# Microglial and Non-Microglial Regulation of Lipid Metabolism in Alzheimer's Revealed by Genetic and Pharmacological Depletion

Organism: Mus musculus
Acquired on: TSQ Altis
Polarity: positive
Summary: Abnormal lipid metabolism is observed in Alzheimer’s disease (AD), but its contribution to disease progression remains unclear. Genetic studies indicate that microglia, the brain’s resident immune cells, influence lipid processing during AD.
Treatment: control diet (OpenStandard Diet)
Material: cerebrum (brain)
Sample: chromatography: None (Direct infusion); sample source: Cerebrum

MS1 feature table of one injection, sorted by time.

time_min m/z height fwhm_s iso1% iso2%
0.06 555.8 2.9e5 10 - -
0.07 827.6 6.0e5 11 - -
0.07 706.9 2.7e5 4 - -
0.11 583.1 8.7e5 11 - -
0.11 661.8 4.4e5 7 - -
0.11 799.0 3.2e5 9 - -
0.12 692.0 3.2e5 10 - -
0.12 703.7 3.0e5 7 - -
0.12 693.1 2.5e5 7 - -
0.14 719.0 2.9e5 6 - -
0.14 498.5 2.8e5 5 - -
0.14 677.9 2.7e5 6 - -
0.15 639.5 5.1e5 6 - -
0.15 750.9 2.9e5 6 - -
0.15 667.7 2.4e5 5 - -
0.16 755.5 3.4e5 6 - -
0.16 710.2 2.5e5 5 - -
0.17 747.8 3.6e5 4 - -
0.17 685.7 2.8e5 7 - -
0.19 583.5 1.0e6 4 - -
0.19 799.8 3.3e5 10 - -
0.19 640.8 3.2e5 4 - -
0.19 588.7 3.1e5 6 - -
0.19 751.7 3.0e5 7 - -
0.19 593.7 2.7e5 4 - -
0.19 690.2 2.0e5 4 - -
0.20 717.0 2.7e5 7 - -
0.21 758.9 2.3e5 5 - -
